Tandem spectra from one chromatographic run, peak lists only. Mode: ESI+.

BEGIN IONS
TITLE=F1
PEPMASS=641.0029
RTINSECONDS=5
123.1169 16
350.9482 23
382.9982 17
393.3278 15
393.9629 18
408.3734 16
414.9080 16
432.9965 16
434.9846 16
453.9965 17
455.9903 27
477.7985 17
485.9947 17
505.3278 17
523.2218 28
536.7833 15
538.0416 15
540.0020 31
550.2198 20
602.0206 100
603.0323 41
640.9941 21
END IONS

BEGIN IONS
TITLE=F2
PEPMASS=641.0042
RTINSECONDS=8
115.0857 32
248.0017 33
307.9996 40
311.9480 29
331.0027 29
352.9490 31
393.9670 55
405.9024 34
455.9856 31
457.0004 28
474.9305 32
484.6591 28
518.0118 50
536.3138 27
542.0059 51
562.0139 34
582.0134 36
602.0173 100
603.0259 47
617.9503 33
622.0321 40
639.0002 29
END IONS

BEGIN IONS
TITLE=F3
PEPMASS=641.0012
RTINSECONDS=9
166.0193 13
204.9880 13
291.9445 16
297.8886 14
310.0056 13
354.9351 18
455.9833 24
459.7419 18
461.3547 14
479.4427 14
497.9984 17
517.9996 31
538.0233 15
539.9995 22
541.9965 16
548.8218 19
562.0065 24
568.6387 15
602.0190 100
603.0352 18
620.9984 18
622.0170 14
END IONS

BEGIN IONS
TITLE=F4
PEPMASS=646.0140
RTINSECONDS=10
197.9112 8
323.9618 6
342.2518 6
406.3712 8
414.9729 8
415.1673 9
441.3347 6
464.8588 7
466.1628 7
469.4352 10
522.8492 10
527.7065 7
529.2879 8
535.1771 8
547.8814 7
582.0093 7
591.8066 8
592.8809 8
623.0513 8
643.1505 6
644.0117 100
646.0175 6
END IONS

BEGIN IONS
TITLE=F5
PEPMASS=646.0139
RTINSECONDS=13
102.9729 7
109.1038 10
149.0494 7
222.8559 9
270.9258 6
334.8043 6
366.2418 6
367.3918 6
375.3955 7
382.3457 6
402.8081 6
432.3516 9
491.4670 8
507.9907 6
514.7390 9
549.0316 7
562.0397 8
563.1761 7
602.0254 7
622.0233 12
644.0105 100
646.0207 10
END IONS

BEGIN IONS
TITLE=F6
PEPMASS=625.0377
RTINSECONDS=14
289.9434 2
331.9523 3
351.9590 2
393.9691 5
413.9746 3
415.9720 3
455.9856 4
475.9909 6
477.9875 9
540.0037 16
541.0070 4
558.0142 6
622.0275 100
623.0301 36
END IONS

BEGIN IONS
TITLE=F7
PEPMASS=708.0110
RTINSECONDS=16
191.0384 14
227.0377 18
321.0593 14
425.1149 14
457.9860 19
508.6813 14
540.0045 16
582.0111 26
583.0215 15
602.0190 100
603.0223 26
622.0271 40
623.0238 19
669.9968 18
671.2027 13
685.9639 21
688.0084 16
690.0056 29
690.2797 13
691.0074 15
705.9810 68
708.0127 41
END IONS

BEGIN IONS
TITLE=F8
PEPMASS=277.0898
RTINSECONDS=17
98.9743 13
102.9689 8
106.0255 7
126.0583 7
128.0702 7
130.0507 8
130.0863 9
140.0180 7
148.1382 6
149.0810 7
150.0902 6
152.0720 9
158.0267 8
161.0465 6
168.0467 6
172.9819 8
173.0970 7
175.1126 10
180.0644 8
197.1024 7
212.1286 9
277.0893 100
END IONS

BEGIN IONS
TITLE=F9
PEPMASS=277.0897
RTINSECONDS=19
81.0337 7
84.0821 8
85.0849 7
86.9158 7
100.0484 7
111.0396 9
118.0155 7
129.1069 9
131.0195 7
136.0727 7
140.9836 8
142.0201 7
144.1246 8
158.0480 10
170.0345 7
183.0448 11
188.0958 7
193.0952 7
209.0357 12
216.0936 9
218.0768 7
277.0881 100
END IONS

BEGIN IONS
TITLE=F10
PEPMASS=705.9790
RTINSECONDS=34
84.9584 9
371.9673 9
448.3547 10
455.9841 9
459.3242 12
489.9343 11
499.5346 9
509.5826 9
553.8495 9
562.0038 11
582.0159 15
602.0206 65
603.0212 10
622.0286 19
636.0107 10
637.9698 11
644.0071 30
646.0093 9
659.9784 10
669.9849 10
677.9913 10
705.9739 100
END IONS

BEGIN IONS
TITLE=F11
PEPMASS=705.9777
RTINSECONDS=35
84.9547 9
90.9787 8
241.0811 9
250.0660 10
336.8663 9
405.1256 8
457.9759 11
478.3462 9
513.9587 9
518.0043 11
542.4130 9
544.7957 9
549.5345 8
561.8273 9
582.0160 8
587.5965 11
589.7769 8
602.0193 87
603.0244 11
622.0199 28
644.0052 21
705.9791 100
END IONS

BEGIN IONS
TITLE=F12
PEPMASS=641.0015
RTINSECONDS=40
127.0055 26
171.9529 46
278.8099 38
330.0844 23
348.9525 24
395.9740 31
398.4465 26
414.6569 32
415.9778 26
435.3786 25
450.9980 24
455.9926 30
462.3886 26
515.4426 28
528.8487 24
539.9941 35
542.0149 26
602.0168 100
608.1786 26
617.9995 27
637.9646 25
641.0042 26
END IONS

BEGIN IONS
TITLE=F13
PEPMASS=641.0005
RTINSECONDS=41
246.0269 19
247.9297 18
272.0592 19
313.9950 20
364.8771 22
393.9670 20
425.9778 20
427.9518 21
451.7415 22
453.8865 22
459.1283 20
477.9883 17
488.5271 23
501.8568 17
515.0847 23
517.9904 21
571.0781 19
582.0004 17
584.0454 17
602.0156 100
603.0249 48
637.9748 18
END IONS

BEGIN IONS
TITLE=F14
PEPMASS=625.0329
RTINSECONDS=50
331.9539 2
351.9583 3
393.9688 4
413.9753 2
415.9689 3
455.9856 4
475.9914 4
477.9890 6
540.0048 13
541.0078 4
558.0155 6
622.0284 100
623.0309 34
END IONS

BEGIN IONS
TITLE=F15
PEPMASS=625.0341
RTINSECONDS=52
331.9526 2
393.9698 4
413.9759 3
415.9720 2
455.9858 3
475.9944 4
477.9886 6
540.0043 15
541.0061 3
558.0158 5
622.0286 100
623.0312 31
END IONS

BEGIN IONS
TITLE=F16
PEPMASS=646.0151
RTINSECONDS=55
118.0782 10
172.0965 10
191.0412 12
276.9972 8
305.0898 9
393.9751 10
398.9590 9
408.8480 9
424.9099 9
443.9708 9
444.4108 8
451.1631 9
463.4156 8
475.4811 9
477.7207 8
493.8634 8
500.7488 12
536.1116 8
544.1420 9
602.0262 8
622.0408 9
644.0074 100
END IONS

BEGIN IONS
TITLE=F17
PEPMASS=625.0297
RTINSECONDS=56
331.9529 3
351.9588 2
393.9705 4
413.9752 3
415.9701 2
455.9860 4
475.9908 4
477.9879 6
540.0049 14
541.0074 4
558.0140 5
622.0292 100
623.0312 37
END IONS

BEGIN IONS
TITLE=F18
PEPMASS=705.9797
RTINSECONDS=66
84.9603 14
136.0773 15
228.9818 17
266.9904 16
270.9356 16
433.9820 14
446.8617 13
493.5320 15
493.9340 14
527.6793 13
539.3940 15
543.8312 14
582.0137 24
602.0226 57
602.9952 14
639.9882 13
644.0102 65
644.9968 26
648.8658 14
665.9680 18
666.6556 19
705.9811 100
END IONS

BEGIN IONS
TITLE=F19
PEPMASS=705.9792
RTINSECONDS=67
275.0648 11
303.0027 9
414.7827 10
416.9802 8
418.9353 9
445.9669 9
509.0713 8
519.9869 9
527.0766 10
529.2103 11
538.0143 11
540.0129 11
562.0135 9
579.8730 10
602.0222 37
622.0303 10
625.9033 9
644.0099 21
683.0952 9
685.9660 15
704.2650 8
705.9796 100
END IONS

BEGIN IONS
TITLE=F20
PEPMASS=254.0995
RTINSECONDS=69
84.9629 11
87.0418 10
88.0482 7
100.0464 10
110.0302 8
119.0328 10
136.0773 17
137.0449 100
138.0438 10
139.0433 10
146.9693 12
149.0882 7
158.9317 8
172.0938 9
173.0105 11
187.0229 10
188.0875 11
189.1305 9
193.9096 9
198.9303 8
200.9632 10
209.9277 9
END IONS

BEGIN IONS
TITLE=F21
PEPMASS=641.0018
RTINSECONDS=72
182.9937 18
189.9627 16
232.9308 16
268.9823 14
305.3746 17
313.0024 28
344.9754 14
345.0493 14
380.9593 14
425.1107 14
440.8679 16
455.9790 16
460.2454 15
471.7299 23
474.4412 15
519.0196 14
538.0098 19
592.6489 18
602.0213 100
603.0339 15
622.0151 19
637.9630 18
END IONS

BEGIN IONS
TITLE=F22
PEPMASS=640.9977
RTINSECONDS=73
146.9838 12
226.9137 11
278.8400 11
287.9533 12
290.9261 11
301.0644 12
330.9377 13
371.9765 18
372.2127 15
395.0136 12
408.0283 12
463.2234 12
485.9031 14
514.3919 14
520.0379 13
524.2551 11
525.7812 18
529.7274 13
561.9645 12
593.8740 14
602.0199 100
622.0336 16
END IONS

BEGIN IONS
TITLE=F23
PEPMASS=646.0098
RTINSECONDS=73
126.9944 7
249.9154 6
269.9059 8
316.8906 8
339.1035 6
389.9013 7
407.8597 6
415.0218 6
418.8947 7
442.8948 11
465.4551 7
520.3295 8
531.7656 6
548.0446 6
551.1628 6
572.4238 7
602.0153 9
608.4097 6
616.0395 7
622.0334 6
644.0078 100
646.0078 11
END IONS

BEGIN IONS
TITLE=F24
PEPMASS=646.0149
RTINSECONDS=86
222.9392 9
268.9465 9
311.1692 9
359.2460 9
403.9384 9
404.7700 9
436.3462 8
444.9391 9
468.9059 10
480.2968 8
489.8775 7
504.0956 8
514.0223 10
517.0966 10
534.9062 8
538.9003 10
540.7110 9
541.0115 9
587.1298 9
603.0323 9
644.0085 100
646.0139 11
END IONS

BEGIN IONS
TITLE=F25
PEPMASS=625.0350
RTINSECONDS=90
331.9521 4
351.9576 2
393.9697 4
413.9765 3
415.9734 3
455.9852 4
475.9925 3
477.9888 7
540.0038 14
541.0068 4
558.0158 5
622.0288 100
623.0306 30
END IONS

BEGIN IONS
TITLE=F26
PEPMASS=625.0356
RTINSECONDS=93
331.9542 2
393.9697 4
413.9760 3
415.9727 2
455.9865 4
475.9916 4
477.9877 6
540.0054 14
541.0061 4
558.0155 6
622.0285 100
623.0309 30
END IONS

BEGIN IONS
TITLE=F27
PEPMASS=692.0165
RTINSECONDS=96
189.0213 16
208.9898 16
315.9958 16
352.0160 18
359.0900 16
435.9973 15
443.9456 17
469.8405 15
499.2639 15
540.0076 43
541.0062 31
544.8657 16
582.0109 29
586.1714 15
602.0189 100
622.0286 20
623.0366 16
640.2499 17
652.0198 18
668.4897 16
669.4958 18
673.9708 15
END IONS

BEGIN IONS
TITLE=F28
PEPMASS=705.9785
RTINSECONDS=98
84.9592 12
140.9818 9
250.0316 10
332.9081 12
437.8091 9
518.0117 15
521.9542 9
540.0077 14
582.0112 14
585.9402 9
601.9194 11
602.0165 66
603.0330 17
622.0252 17
644.0087 45
657.9822 13
677.9817 11
685.9631 23
688.0248 10
689.9836 11
703.9911 11
705.9782 100
END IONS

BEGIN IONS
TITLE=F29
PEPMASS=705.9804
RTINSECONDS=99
391.9651 15
431.9633 8
501.9730 8
502.8820 9
538.0236 9
539.2648 9
539.9807 10
582.0111 21
594.9840 8
602.0230 71
603.0200 13
624.9239 13
636.0863 8
644.0128 33
644.9874 8
645.4571 8
677.9746 8
683.9477 8
685.9807 10
689.9919 8
691.0079 9
705.9802 100
END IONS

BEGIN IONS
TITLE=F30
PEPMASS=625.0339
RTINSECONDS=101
290.9269 2
331.9528 3
393.9700 5
413.9757 3
415.9715 3
455.9863 3
475.9926 4
477.9879 7
540.0058 16
541.0052 4
558.0149 6
622.0283 100
623.0301 32
END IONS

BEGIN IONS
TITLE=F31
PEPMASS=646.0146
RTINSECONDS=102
165.0907 8
301.2541 8
306.9852 7
312.1588 7
334.9571 7
375.1915 7
392.8463 9
408.9283 7
425.8242 8
454.7765 7
475.3032 6
477.5120 10
495.4993 7
503.9257 8
514.8834 11
529.0411 7
532.9214 11
577.5533 7
609.1257 15
622.0444 7
644.0093 100
646.0109 9
END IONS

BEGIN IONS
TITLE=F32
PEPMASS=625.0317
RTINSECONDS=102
351.9583 2
393.9705 4
413.9758 2
415.9719 3
455.9854 4
475.9917 5
477.9882 6
540.0038 14
541.0071 5
558.0165 6
622.0287 100
623.0308 35
END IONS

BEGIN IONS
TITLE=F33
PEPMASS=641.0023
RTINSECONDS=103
210.0113 16
326.7878 18
326.8238 16
331.2201 17
358.8526 15
361.2894 16
374.8296 17
392.8551 18
393.9671 21
421.2621 15
424.4223 16
448.4897 19
455.9942 22
475.8149 17
485.7867 17
562.0162 21
582.0170 31
602.0220 100
603.0192 18
607.1352 20
638.9928 15
640.9972 26
END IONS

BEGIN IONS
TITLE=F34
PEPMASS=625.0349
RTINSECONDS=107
289.9431 2
331.9527 3
351.9596 2
393.9692 4
413.9755 2
415.9718 3
455.9850 4
475.9917 5
477.9881 8
478.9905 2
540.0049 15
541.0076 4
558.0145 6
622.0286 100
623.0311 34
END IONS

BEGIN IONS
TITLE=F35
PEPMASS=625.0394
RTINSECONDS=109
331.9529 3
351.9603 2
393.9695 5
413.9777 3
415.9719 3
455.9867 4
475.9926 4
477.9867 7
540.0054 15
541.0065 5
558.0162 7
622.0283 100
623.0312 32
END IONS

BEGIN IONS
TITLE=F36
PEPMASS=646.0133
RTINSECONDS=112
84.0429 11
127.0415 14
341.2415 9
346.9245 12
349.0570 8
357.8296 9
359.2523 10
379.9668 8
392.8155 7
440.7722 8
441.9208 7
463.1977 7
488.9849 10
515.8091 7
532.4631 9
536.4802 11
539.9996 8
605.7648 8
607.7875 7
642.8185 9
644.0078 100
644.1399 10
END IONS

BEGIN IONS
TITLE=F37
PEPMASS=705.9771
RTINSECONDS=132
188.0004 10
280.1595 16
327.0072 9
352.8931 11
415.9822 13
430.9639 10
472.8965 11
515.9623 14
519.0060 11
529.9653 11
538.0005 13
542.0107 11
568.8192 11
582.0092 14
602.0201 85
603.0275 10
622.0277 17
644.0023 21
681.8643 12
685.9713 20
704.0066 11
705.9800 100
END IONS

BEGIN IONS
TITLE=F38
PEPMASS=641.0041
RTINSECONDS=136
84.0465 45
91.0414 56
159.0069 44
248.9829 41
254.9283 41
318.9894 50
356.9985 47
371.9639 38
424.8978 38
435.9850 37
461.9661 40
469.8363 40
498.3406 40
499.9903 49
518.0029 62
538.0100 49
542.0137 46
563.1531 38
602.0204 100
603.0206 54
622.0228 42
637.9756 41
END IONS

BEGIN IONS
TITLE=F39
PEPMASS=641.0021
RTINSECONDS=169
100.9913 12
292.0026 9
310.9519 10
314.9155 9
329.0743 11
365.1358 9
395.9825 9
414.9410 10
432.0751 11
449.6570 11
455.9841 21
464.9362 9
471.7949 11
478.0122 11
498.0098 16
518.0005 11
539.3944 10
540.0000 19
582.0128 10
602.0180 100
603.0392 18
619.9745 10
END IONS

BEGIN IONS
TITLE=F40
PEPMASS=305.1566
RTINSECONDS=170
110.0739 12
124.0897 9
130.0847 11
132.0467 10
135.9916 9
140.9961 19
160.9797 12
163.9968 11
164.8738 8
181.0920 11
194.9411 10
197.8918 12
198.9420 10
218.1359 10
227.0636 8
229.1325 13
231.0505 10
234.1037 9
234.8648 9
258.0455 8
263.9040 9
305.1560 100
END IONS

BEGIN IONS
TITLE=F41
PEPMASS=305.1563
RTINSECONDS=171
112.9882 8
124.0786 7
155.0383 7
155.0705 7
158.9317 11
165.0883 7
175.9546 7
191.0291 16
204.9285 9
204.9797 7
205.0310 7
206.0828 8
217.0388 7
218.8645 9
229.0362 12
231.0626 7
231.1140 8
245.0116 7
259.9012 7
264.9608 8
303.1449 8
305.1577 100
END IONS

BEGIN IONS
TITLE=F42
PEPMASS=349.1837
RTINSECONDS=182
103.0073 6
130.0644 11
145.1050 6
157.0724 6
177.0720 7
183.0746 6
185.1326 6
200.1637 6
202.1291 6
203.0891 6
212.9182 6
270.1053 6
273.0869 6
279.9868 7
290.9810 6
298.8678 6
305.1282 6
312.3629 6
322.6753 6
328.8865 6
332.1507 6
349.1837 100
END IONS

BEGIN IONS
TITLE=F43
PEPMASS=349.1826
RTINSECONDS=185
84.0921 13
93.0327 10
108.0806 11
120.0829 11
125.0260 11
133.0333 10
137.0276 10
138.0606 10
139.0857 11
157.0201 12
158.9317 12
174.1265 10
197.0342 10
219.1205 12
227.0996 10
241.9466 10
250.1136 11
260.0775 10
265.0904 11
270.9294 11
299.1119 12
349.1829 100
END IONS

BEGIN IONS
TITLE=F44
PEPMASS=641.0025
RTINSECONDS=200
129.1048 12
168.0018 22
172.0945 14
252.0416 13
285.1803 12
290.0897 17
309.2539 13
337.1187 13
351.9715 16
412.9913 13
455.9808 28
468.5618 15
486.1797 16
522.9408 18
538.0091 23
562.0049 18
582.0204 19
602.0225 100
602.6031 13
603.0258 21
611.1497 14
622.0365 28
END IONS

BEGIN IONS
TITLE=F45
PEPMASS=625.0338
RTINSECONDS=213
289.9431 2
331.9530 3
351.9596 2
393.9693 5
413.9770 3
415.9714 2
455.9861 4
475.9928 4
477.9882 6
540.0048 17
541.0078 4
558.0154 6
622.0287 100
623.0312 36
END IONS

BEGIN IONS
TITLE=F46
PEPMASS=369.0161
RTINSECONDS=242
100.9694 76
124.0830 58
132.9989 63
167.9978 77
169.1103 64
173.1258 55
207.1345 60
229.9217 74
234.0642 85
239.9653 57
247.9312 86
251.0861 58
283.0858 58
297.9871 58
298.0812 61
299.9859 57
303.0065 60
309.9547 92
311.9457 100
313.9494 57
332.9302 56
341.2452 57
END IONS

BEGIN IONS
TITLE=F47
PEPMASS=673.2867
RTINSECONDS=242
173.0133 11
174.0111 11
185.1277 9
264.9503 11
301.1544 10
313.9285 12
331.2043 10
337.0493 9
343.1678 27
344.1726 100
395.0060 9
443.0835 10
469.2561 16
494.1157 9
499.5842 10
506.8269 10
535.6099 9
548.2057 25
602.0231 25
615.4134 11
622.0323 17
673.2826 42
END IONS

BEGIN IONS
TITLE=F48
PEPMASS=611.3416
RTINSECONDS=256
80.0559 10
168.1018 10
180.1006 23
181.1122 11
282.0698 9
289.1558 17
301.1519 34
329.1565 12
343.1618 20
344.1761 22
345.1776 15
453.9802 9
468.2480 100
469.2493 26
470.2613 10
481.2517 10
487.2621 12
543.2198 10
547.1471 10
593.3348 65
594.3362 24
595.3381 15
END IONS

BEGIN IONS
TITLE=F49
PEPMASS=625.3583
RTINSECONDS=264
331.9535 3
344.1693 2
393.9686 3
413.9769 2
415.9691 3
455.9850 3
468.2501 3
475.9916 4
477.9889 5
478.9887 2
540.0071 12
541.0083 5
558.0164 3
593.3325 3
622.0282 100
623.0312 36
END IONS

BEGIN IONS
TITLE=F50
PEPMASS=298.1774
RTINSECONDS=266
122.0978 46
124.0753 39
126.0919 54
127.0953 41
133.0837 33
148.0767 35
166.0836 68
178.0880 79
180.1046 86
198.1147 46
211.1238 54
212.1297 34
213.1393 76
225.1384 48
226.1463 31
253.1363 31
257.1329 38
269.1373 40
271.1430 35
272.1526 54
285.1621 100
286.1620 40
END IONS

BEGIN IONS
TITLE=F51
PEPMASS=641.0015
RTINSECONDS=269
125.1061 14
144.9901 15
197.0314 17
239.9962 14
264.9448 14
411.9013 15
421.9035 15
430.1888 16
436.3756 17
455.9921 16
481.9892 16
496.9793 22
499.0157 18
521.2465 15
561.1453 22
562.9600 15
568.3741 15
570.6420 14
598.2918 15
599.5325 21
602.0218 100
603.0178 22
END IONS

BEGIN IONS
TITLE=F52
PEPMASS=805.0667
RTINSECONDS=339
161.1321 8
181.1221 5
195.1421 4
215.1819 6
221.1505 4
235.1694 4
339.2706 6
357.2782 62
358.2800 20
359.2809 5
413.2646 100
414.2679 24
415.2802 100
416.2836 23
431.2451 10
432.2494 5
433.2825 7
449.2558 29
450.2618 13
787.5165 6
788.5212 4
803.5045 7
END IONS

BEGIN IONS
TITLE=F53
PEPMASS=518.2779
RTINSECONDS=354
175.1486 7
187.1483 6
267.8654 8
332.8432 7
355.3141 7
395.2239 19
413.2350 54
414.2414 16
415.2815 7
429.2385 7
431.2456 100
432.2484 39
433.2764 7
449.2546 71
450.2572 12
467.2664 60
468.2704 11
476.2406 6
478.2545 8
485.3046 8
486.2782 9
495.2656 19
END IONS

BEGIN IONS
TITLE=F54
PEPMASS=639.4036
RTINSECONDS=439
190.9589 9
214.1111 8
229.8976 7
236.9292 8
244.0138 8
259.1166 8
292.2372 7
301.1437 19
303.1658 8
306.0841 7
325.8976 9
326.9177 8
344.2156 9
356.6570 8
363.0193 8
376.2017 10
386.0562 7
426.8182 9
454.8153 7
464.8767 7
468.2177 7
639.4066 100
END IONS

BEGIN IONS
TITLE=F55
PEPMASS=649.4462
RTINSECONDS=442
103.0396 10
121.0653 9
132.9920 9
158.9744 12
168.9915 9
247.2012 9
248.8889 12
259.1774 12
261.1508 9
291.2897 9
304.9026 10
307.9687 10
315.1062 13
460.1520 10
461.2914 9
466.2322 9
467.3147 12
501.1186 10
520.2393 10
561.3619 10
587.3567 9
649.4454 100
END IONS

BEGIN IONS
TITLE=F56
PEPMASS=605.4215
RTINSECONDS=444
80.9461 15
128.1509 11
155.1051 14
267.2051 14
300.7922 16
305.9344 11
307.0760 12
329.1933 12
375.0879 12
388.8972 11
390.1804 13
410.8124 11
449.0797 10
467.2801 11
473.2903 13
491.0313 11
521.8593 11
527.2003 17
535.6517 17
548.2266 12
563.4316 12
605.4212 100
END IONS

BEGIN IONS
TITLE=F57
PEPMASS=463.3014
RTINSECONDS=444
97.9929 21
100.9913 10
111.0396 11
116.9338 9
128.9602 9
156.0723 9
164.0834 9
167.0817 10
186.0917 9
198.9140 9
200.0990 10
257.2286 11
267.1368 9
277.2092 10
279.9135 9
337.1624 12
356.0601 9
376.1676 16
377.1930 13
418.1628 10
418.1913 9
463.2990 100
END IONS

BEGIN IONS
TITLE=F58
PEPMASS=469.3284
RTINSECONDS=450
84.9586 5
133.0838 4
140.9913 3
147.0033 3
161.1376 4
164.9403 4
168.0495 4
181.1002 4
191.1349 4
237.8452 4
257.8669 4
264.2690 3
276.1049 4
301.0166 4
349.1799 4
355.3030 3
357.2247 4
372.9236 4
376.1517 6
409.3352 4
464.8212 4
469.3285 100
END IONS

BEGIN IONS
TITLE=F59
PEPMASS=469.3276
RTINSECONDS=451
150.0660 6
163.0817 9
163.9664 6
173.1024 8
176.9954 6
203.1453 6
207.9854 7
216.1613 7
236.9936 6
256.1013 7
267.0267 8
278.8206 6
306.2478 6
309.1248 6
311.0830 7
319.8391 8
325.1732 7
334.0851 6
342.2415 6
369.2126 6
414.2573 6
469.3279 100
END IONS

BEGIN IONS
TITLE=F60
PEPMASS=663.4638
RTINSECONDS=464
129.0845 10
151.0369 9
197.1375 10
198.8605 7
216.8633 6
220.0781 6
230.9298 6
280.9825 7
312.2963 7
363.3111 7
381.0645 7
384.8852 9
391.4737 11
399.9211 8
446.2784 7
449.0547 7
456.0840 8
461.3044 8
484.1961 7
540.2864 7
564.8859 6
663.4647 100
END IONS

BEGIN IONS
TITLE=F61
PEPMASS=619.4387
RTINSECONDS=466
125.9912 9
289.9425 8
291.9380 6
329.9585 7
331.9544 14
351.9590 10
353.9542 8
373.9663 6
391.9743 6
393.9687 20
395.9691 7
413.9756 15
415.9743 13
455.9860 19
457.9817 9
475.9936 23
477.9882 36
495.9972 5
540.0059 100
541.0071 10
558.0146 33
619.4379 37
END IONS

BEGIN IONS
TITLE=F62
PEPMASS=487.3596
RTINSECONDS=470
82.9456 4
129.0551 4
156.8857 3
157.9358 4
164.8969 5
166.9430 5
169.0251 4
186.1162 5
198.9001 5
207.9566 4
244.8686 4
270.0728 4
301.8449 4
315.1768 6
336.2068 4
348.9272 4
363.9707 4
443.2092 4
447.3794 4
453.9000 4
485.3706 4
487.3603 100
END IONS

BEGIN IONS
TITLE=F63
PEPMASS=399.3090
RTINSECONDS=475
93.0731 7
106.0708 9
115.9621 10
117.9624 7
131.9715 9
133.9745 6
140.0064 8
145.0141 6
164.9246 6
171.0837 8
185.1330 14
215.1416 9
245.1528 11
251.9313 6
254.0975 8
273.1883 6
280.1400 8
287.2012 7
292.9685 7
304.9339 6
320.9742 7
399.3084 100
END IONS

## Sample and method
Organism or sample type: Rattus norvegicus
Acquired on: maXis
This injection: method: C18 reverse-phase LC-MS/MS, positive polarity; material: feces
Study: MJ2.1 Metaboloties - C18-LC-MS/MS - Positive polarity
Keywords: MJ2.1 metabolites
